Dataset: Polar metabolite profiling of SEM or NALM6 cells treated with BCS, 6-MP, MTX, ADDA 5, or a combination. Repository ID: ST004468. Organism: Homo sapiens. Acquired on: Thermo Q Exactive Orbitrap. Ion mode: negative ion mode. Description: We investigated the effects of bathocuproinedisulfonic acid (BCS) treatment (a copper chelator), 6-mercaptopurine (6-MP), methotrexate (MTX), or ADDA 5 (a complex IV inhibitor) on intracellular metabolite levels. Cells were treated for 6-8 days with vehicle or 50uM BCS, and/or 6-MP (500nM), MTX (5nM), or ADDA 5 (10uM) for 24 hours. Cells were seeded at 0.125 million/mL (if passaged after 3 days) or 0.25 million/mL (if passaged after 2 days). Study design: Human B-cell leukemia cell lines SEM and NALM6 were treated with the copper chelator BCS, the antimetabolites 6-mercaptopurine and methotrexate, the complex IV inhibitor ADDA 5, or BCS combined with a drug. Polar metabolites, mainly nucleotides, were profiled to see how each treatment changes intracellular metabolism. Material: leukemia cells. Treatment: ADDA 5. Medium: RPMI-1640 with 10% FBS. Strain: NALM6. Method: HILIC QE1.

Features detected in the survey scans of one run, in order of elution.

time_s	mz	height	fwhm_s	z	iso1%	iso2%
120	868.572	6.9e5	6	-	-	-
120	76.970	6.4e5	14	-	-	-
120	870.587	6.4e5	6	-	-	-
120	848.601	6.2e5	6	-	-	-
120	764.525	6.1e5	6	-	-	-
120	270.208	5.8e5	6	-	-	-
120	844.572	5.2e5	6	-	-	-
122	171.139	3.0e6	10	-	-	-
122	255.114	1.4e6	7	-	-	-
122	584.358	9.2e5	6	-	-	-
122	253.145	6.9e5	6	-	-	-
122	750.544	6.2e5	6	-	-	-
122	213.150	6.1e5	10	-	-	-
122	205.160	5.5e5	10	-	-	-
122	96.009	5.4e5	18	-	-	-
122	770.055	5.1e5	6	-	-	-
122	498.290	5.1e5	5	-	-	-
122	134.047	4.5e5	6	-	-	-
122	480.311	4.0e5	6	-	-	-
123	289.102	2.7e6	5	-	-	-
123	138.002	1.4e6	18	-	-	-
123	239.060	8.6e5	5	-	-	-
123	221.082	7.8e5	4	-	-	-
123	223.029	5.9e5	7	-	-	-
123	124.023	5.1e5	5	-	-	-
123	99.020	4.4e5	58	-	-	-
123	199.134	4.1e5	13	-	-	-
123	259.012	4.0e5	3	-	-	-
128	257.982	3.4e6	6	1	12	-
128	242.052	3.2e6	10	1	14	6
128	316.040	2.7e6	5	1	18	3
128	212.012	2.2e6	10	-	-	-
128	457.055	1.4e6	11	1	21	8
128	376.062	1.1e6	10	1	19	-
128	332.072	9.4e5	5	-	-	-
128	214.009	7.0e5	10	-	-	-
128	211.098	6.9e5	10	-	-	-
128	556.327	6.1e5	6	-	-	-
128	111.020	4.9e5	18	-	-	-
128	359.172	4.4e5	6	-	-	-
129	272.051	3.3e6	6	1	13	7
129	378.023	2.1e6	6	-	-	-
129	409.047	1.2e6	6	1	17	-
129	334.033	7.3e5	6	-	-	-
130	272.063	6.1e6	6	1	14	6
130	143.108	4.8e6	8	1	9	-
130	228.161	3.5e6	6	1	12	-
130	106.041	3.3e6	8	-	-	-
130	151.010	2.8e6	6	-	-	-
130	254.052	2.4e6	8	1	5	6
130	129.092	1.8e6	8	-	-	-
130	212.075	1.7e6	10	-	-	-
130	284.051	1.7e6	8	1	13	-
130	150.002	1.7e6	6	-	-	-
130	123.015	1.5e6	11	-	-	-
130	83.025	1.4e6	103	-	-	-
130	820.573	1.2e6	6	1	41	-
130	133.041	9.7e5	10	-	-	-
130	393.982	9.3e5	8	1	18	-
130	766.542	8.4e5	6	1	37	-
130	165.031	7.8e5	8	-	-	-
130	120.999	7.8e5	10	-	-	-
130	152.018	7.1e5	6	-	-	-
130	792.541	6.9e5	6	-	-	-
130	107.036	5.7e5	8	-	-	-
130	185.118	5.7e5	8	-	-	-
130	788.547	5.3e5	6	-	-	-
130	122.036	5.2e5	8	-	-	-
130	148.052	5.1e5	8	-	-	-
130	132.057	5.1e5	8	-	-	-
130	134.036	4.9e5	6	-	-	-
130	318.056	4.8e5	8	-	-	-
130	76.970	4.6e5	6	-	-	-
130	91.030	4.1e5	16	-	-	-
131	268.073	5.7e6	6	1	14	-
131	394.966	3.7e6	8	1	16	9
131	275.007	7.5e5	6	-	-	-
131	259.985	5.0e5	8	-	-	-
131	138.020	5.5e6	8	1	6	-
131	165.041	3.7e6	8	-	-	-
131	197.996	3.7e6	5	-	-	-
131	323.035	2.1e6	5	1	14	-
131	171.103	2.0e6	8	-	-	-
131	163.077	1.3e6	8	-	-	-
131	366.023	1.1e6	6	1	16	-
131	362.046	9.7e5	8	1	19	-
131	135.030	9.0e5	22	-	-	-
131	279.045	8.9e5	8	-	-	-
131	168.013	8.8e5	11	-	-	-
131	167.038	8.6e5	6	-	-	-
131	304.040	7.6e5	6	-	-	-
131	161.036	7.1e5	8	-	-	-
131	224.039	6.9e5	6	-	-	-
131	288.046	6.5e5	8	-	-	-
131	241.085	6.4e5	4	-	-	-
131	255.061	6.3e5	6	-	-	-
131	149.010	6.1e5	6	-	-	-
131	157.087	5.9e5	10	-	-	-
131	254.023	5.1e5	6	-	-	-
131	156.004	4.6e5	5	-	-	-
131	348.002	4.5e5	6	-	-	-
131	226.182	4.1e5	9	-	-	-
132	438.992	1.6e6	8	1	21	8
132	381.982	9.7e5	8	-	-	-
132	527.035	8.3e5	8	1	24	-
132	312.056	7.4e5	6	-	-	-
132	443.039	5.2e5	8	-	-	-
132	237.125	4.6e5	8	-	-	-
132	289.933	4.2e5	8	-	-	-
133	149.036	5.0e6	6	-	-	-
133	334.051	4.1e6	3	1	14	3
133	396.034	2.8e6	3	1	18	9
133	115.077	1.9e6	6	-	-	-
133	458.068	1.7e6	4	1	22	-
133	547.954	1.6e6	3	-	-	-
133	231.975	1.5e6	5	-	-	-
133	260.050	1.5e6	6	1	12	-
133	295.899	1.1e6	6	-	-	-
133	526.167	1.1e6	5	1	21	-
133	584.111	8.7e5	4	1	22	-
133	241.145	8.3e5	4	-	-	-
133	400.062	7.0e5	5	-	-	-
133	348.067	6.9e5	4	-	-	-
133	232.073	6.8e5	6	-	-	-
133	430.072	6.1e5	5	1	22	-
133	123.057	6.1e5	10	-	-	-
133	256.156	6.1e5	6	-	-	-
133	428.057	5.5e5	6	-	-	-
133	183.103	4.8e5	8	-	-	-
133	267.063	4.7e5	4	-	-	-
133	414.078	4.5e5	5	-	-	-
133	386.083	4.4e5	5	-	-	-
133	297.896	4.0e5	5	-	-	-
136	73.017	4.8e6	10	-	-	-
136	76.988	3.7e6	10	-	-	-
136	75.009	6.8e5	67	-	-	-
138	115.004	6.1e5	24	-	-	-
138	103.004	5.4e5	10	-	-	-
140	274.003	2.7e6	3	1	10	4
140	257.982	4.0e5	5	-	-	-
141	94.981	3.7e6	5	-	-	-
144	133.041	4.9e6	8	-	-	-
144	560.993	4.2e6	4	1	23	7
144	334.051	3.1e6	8	-	-	-
144	109.041	2.9e6	13	-	-	-
144	122.025	2.9e6	13	1	8	-
144	136.054	2.5e6	6	-	-	-
144	143.980	2.4e6	6	-	-	-
144	105.046	2.3e6	8	-	-	-
144	152.989	2.2e6	8	-	-	-
144	106.017	2.0e6	8	-	-	-
144	129.056	1.7e6	8	-	-	-
144	167.046	1.6e6	8	-	-	-
144	112.041	1.4e6	6	-	-	-
144	95.025	1.3e6	10	-	-	-
144	283.265	1.2e6	6	1	26	-
144	497.094	1.2e6	11	1	26	-
144	93.046	1.1e6	6	-	-	-
144	94.030	1.1e6	6	-	-	-
144	561.148	1.1e6	5	1	23	-
144	373.992	9.4e5	4	-	-	-
144	157.123	8.7e5	18	-	-	-
144	139.051	8.1e5	10	-	-	-
144	229.023	7.7e5	4	-	-	-
144	222.000	7.3e5	4	-	-	-
144	115.077	7.0e5	8	-	-	-
144	140.035	6.8e5	8	-	-	-
144	183.013	6.7e5	43	-	-	-
144	157.087	6.1e5	8	-	-	-
144	76.970	5.9e5	16	-	-	-
144	111.057	5.3e5	16	-	-	-
144	117.046	5.0e5	10	-	-	-
144	326.976	4.6e5	6	-	-	-
144	136.028	4.4e5	6	-	-	-
144	552.095	4.3e5	6	-	-	-
144	398.005	4.1e5	6	-	-	-
145	413.954	2.5e6	5	1	13	11
145	255.233	2.4e6	5	-	-	-
145	471.992	1.2e6	5	1	27	-
145	260.050	7.1e5	6	-	-	-
146	278.013	5.5e6	5	1	12	4
146	279.993	5.4e6	5	1	13	3
146	137.036	4.0e6	10	-	-	-
146	197.013	3.3e6	5	-	-	-
146	226.018	2.9e6	5	-	-	-
146	126.996	2.8e6	6	-	-	-
146	272.050	2.7e6	4	1	10	-
146	422.997	2.6e6	5	-	-	-
146	324.019	2.5e6	4	1	13	1
146	379.007	2.4e6	5	-	-	-
146	168.013	2.0e6	8	-	-	-
146	150.044	1.9e6	8	-	-	-
146	138.002	1.6e6	16	-	-	-
146	490.882	1.5e6	6	-	-	-
146	274.003	1.5e6	4	-	-	-
146	123.020	1.4e6	10	-	-	-
146	259.034	1.4e6	6	1	14	-
146	407.002	1.4e6	5	-	-	-
146	253.047	1.3e6	5	-	-	-
146	293.176	1.3e6	5	-	-	-
146	222.982	1.3e6	3	-	-	-
146	428.003	1.2e6	5	1	23	-
146	165.031	1.0e6	8	-	-	-
146	591.159	1.0e6	8	1	23	-
146	123.057	9.8e5	11	-	-	-
146	322.003	9.7e5	5	1	23	-
146	177.031	9.4e5	16	-	-	-
146	242.177	8.6e5	5	-	-	-
146	119.025	8.5e5	8	-	-	-
146	245.972	8.2e5	3	-	-	-
146	107.025	7.5e5	11	-	-	-
146	154.981	6.7e5	18	-	-	-
146	378.041	6.7e5	4	-	-	-
146	211.098	6.5e5	6	-	-	-
146	86.025	6.3e5	37	-	-	-
146	480.976	6.3e5	8	-	-	-
146	662.982	6.2e5	3	-	-	-
146	491.107	6.0e5	8	-	-	-
146	461.042	5.8e5	5	1	23	-
146	503.983	5.8e5	5	1	6	-
146	290.061	5.8e5	6	-	-	-
146	122.036	5.7e5	10	-	-	-
146	263.068	5.5e5	4	-	-	-
146	257.982	5.2e5	4	-	-	-
146	125.036	5.1e5	18	-	-	-
146	342.988	5.0e5	5	-	-	-
146	232.024	5.0e5	5	-	-	-
146	126.020	4.9e5	8	-	-	-
146	212.003	4.9e5	13	-	-	-
146	250.018	4.8e5	5	-	-	-
146	226.995	4.8e5	5	-	-	-
146	153.031	4.6e5	32	-	-	-
146	645.062	4.4e5	6	1	11	-
146	108.021	4.0e5	10	-	-	-
146	229.959	4.0e5	5	-	-	-
146	338.100	4.0e5	6	-	-	-
146	429.920	3.9e5	5	-	-	-
146	167.005	3.9e5	8	-	-	-
151	172.958	5.7e5	14	-	-	-
151	96.009	4.1e5	16	-	-	-
152	153.067	4.2e5	10	-	-	-
154	290.991	4.3e6	5	1	15	9
154	337.992	4.0e6	5	1	16	9
154	764.971	2.9e6	6	1	31	24
154	183.995	2.8e6	6	-	-	-
154	80.965	2.4e6	16	-	-	-
154	147.057	2.2e6	6	-	-	-
154	272.051	1.6e6	9	-	-	-
154	820.573	1.2e6	8	1	46	-
154	766.542	9.9e5	8	1	40	-
154	620.041	9.8e5	10	1	26	-
154	151.981	6.8e5	6	-	-	-
154	792.541	6.3e5	8	-	-	-
154	846.588	5.8e5	6	-	-	-
154	378.041	5.5e5	14	-	-	-
154	119.062	5.0e5	6	-	-	-
154	284.024	4.7e5	16	-	-	-
154	763.563	4.2e5	6	-	-	-
154	186.114	4.2e5	14	-	-	-
154	353.100	4.2e5	11	1	8	-
154	101.061	4.0e5	27	-	-	-
155	306.020	1.2e6	5	-	-	-
155	163.052	1.1e6	24	-	-	-
155	222.982	6.7e5	6	-	-	-
155	210.023	4.2e5	5	-	-	-
157	164.059	1.1e6	6	-	-	-
157	162.044	5.0e5	5	-	-	-
160	692.993	5.0e5	8	1	31	19
160	605.972	4.9e5	11	1	25	13
160	339.030	4.6e6	8	1	13	1
160	352.991	1.1e6	8	-	-	-
160	410.961	1.1e6	6	1	16	-
160	261.937	9.2e5	8	-	-	-
160	237.052	8.9e5	8	-	-	-
160	184.983	8.7e5	6	-	-	-
160	522.084	5.9e5	16	1	24	-
160	350.046	5.1e5	7	1	28	-
160	337.981	5.0e5	6	-	-	-
160	767.545	4.1e5	6	-	-	-
161	222.982	8.1e5	7	-	-	-
161	265.029	6.8e5	8	1	16	-
162	178.992	5.5e6	8	-	-	-
162	138.020	3.7e6	14	-	-	-
162	121.030	3.6e6	6	-	-	-
162	80.965	2.7e6	6	-	-	-
162	142.963	2.3e6	6	-	-	-
162	310.003	2.3e6	8	1	13	6
162	148.994	1.6e6	8	-	-	-
162	490.882	1.3e6	16	-	-	-
162	190.055	1.2e6	6	-	-	-
162	126.012	1.1e6	8	1	15	-
162	426.954	1.1e6	5	-	-	-
162	545.046	1.0e6	17	1	30	-
162	392.987	1.0e6	12	-	-	-
162	185.003	8.4e5	6	-	-	-
162	209.057	7.9e5	8	-	-	-
162	183.984	7.5e5	8	-	-	-
162	266.013	7.4e5	8	1	15	-
162	309.019	6.2e5	16	1	17	-
162	76.970	6.0e5	13	-	-	-
162	166.054	4.3e5	6	-	-	-
162	117.019	4.3e5	21	-	-	-
163	91.022	1.9e6	8	1	9	-
163	81.046	5.6e5	34	-	-	-
168	152.035	5.5e5	64	-	-	-
171	366.970	6.0e6	3	-	-	-
171	382.948	5.6e6	3	-	-	-
171	378.989	5.0e6	3	-	-	-
171	442.933	3.7e6	3	1	18	19
171	291.957	2.8e6	3	-	-	-
171	321.985	2.5e6	3	-	-	-
171	490.882	2.2e6	3	1	15	23
171	353.050	2.2e6	4	1	16	-
171	392.987	2.2e6	3	-	-	-
171	111.009	2.0e6	16	-	-	-
171	261.967	1.7e6	3	-	-	-
171	153.992	1.7e6	6	-	-	-
171	820.573	1.6e6	10	-	-	-
171	226.018	1.5e6	3	1	21	-
171	260.993	1.5e6	3	-	-	-
171	322.980	1.5e6	3	1	20	-
171	380.056	1.4e6	3	1	21	-
171	310.003	1.4e6	4	-	-	-
171	283.265	1.2e6	3	-	-	-
171	237.052	1.1e6	3	-	-	-
171	545.046	1.1e6	3	-	-	-
171	340.013	9.8e5	3	-	-	-
171	144.030	9.7e5	18	-	-	-
171	276.980	7.9e5	3	-	-	-
171	272.050	7.6e5	6	-	-	-
171	242.176	7.4e5	3	-	-	-
171	379.007	6.6e5	3	-	-	-
171	147.030	6.4e5	61	-	-	-
171	266.013	6.4e5	4	-	-	-
171	441.079	6.1e5	3	1	35	-
171	101.024	5.2e5	10	-	-	-
171	127.004	5.0e5	16	-	-	-
171	368.965	4.8e5	4	-	-	-
171	293.953	4.8e5	5	-	-	-
171	443.095	4.7e5	4	-	-	-
171	201.982	4.7e5	6	-	-	-
171	181.026	4.6e5	40	-	-	-
171	84.009	4.6e5	14	-	-	-
171	354.030	4.5e5	16	-	-	-
171	227.202	4.0e5	3	-	-	-
175	135.030	1.2e6	43	-	-	-
175	766.540	7.8e5	8	-	-	-
175	272.050	5.1e5	5	-	-	-
175	256.237	4.6e5	8	-	-	-
175	398.979	3.9e5	3	-	-	-
176	448.919	5.8e5	8	-	-	-
176	152.971	6.0e6	16	-	-	-
176	397.947	5.7e6	4	-	-	-
176	151.051	3.3e6	14	-	-	-
176	426.968	3.1e6	3	-	-	-
176	148.994	2.6e6	16	-	-	-
176	442.933	2.6e6	4	-	-	-
176	413.943	2.3e6	4	-	-	-
176	430.927	2.3e6	3	-	-	-
176	426.914	2.2e6	4	-	-	-
176	170.010	2.0e6	13	-	-	-
176	340.014	1.6e6	4	-	-	-
176	168.966	1.5e6	14	-	-	-
176	490.882	1.5e6	5	-	-	-
176	127.972	1.5e6	11	-	-	-
176	392.987	1.3e6	4	-	-	-
176	163.051	1.3e6	14	-	-	-
176	426.977	1.3e6	4	-	-	-
176	379.992	1.2e6	3	-	-	-
176	322.981	1.1e6	3	-	-	-
176	106.041	1.0e6	11	-	-	-
176	151.994	1.0e6	11	-	-	-
176	193.062	9.4e5	14	-	-	-
176	136.994	8.9e5	6	-	-	-
176	179.046	8.0e5	16	-	-	-
176	175.025	7.9e5	6	-	-	-
176	109.987	7.8e5	6	-	-	-
176	462.901	7.7e5	4	-	-	-
176	293.176	7.3e5	5	-	-	-
176	230.962	7.2e5	4	-	-	-
176	379.007	6.9e5	4	-	-	-
176	295.964	6.3e5	4	-	-	-
176	76.970	6.3e5	10	-	-	-
176	110.025	6.2e5	13	-	-	-
176	308.960	5.9e5	4	-	-	-
176	426.890	5.1e5	2	-	-	-
176	169.008	4.9e5	24	-	-	-
176	166.054	4.8e5	6	-	-	-
176	184.008	4.8e5	6	-	-	-
176	426.985	4.8e5	10	-	-	-
176	307.113	4.1e5	4	-	-	-
178	178.992	6.2e6	16	-	-	-
178	153.993	2.0e6	5	-	-	-
178	154.015	1.7e6	27	-	-	-
178	156.966	1.0e6	10	-	-	-
178	119.976	7.9e5	8	-	-	-
178	78.986	6.9e5	8	-	-	-
178	198.004	6.5e5	13	-	-	-
179	155.967	4.5e6	13	-	-	-
179	113.960	3.5e6	10	-	-	-
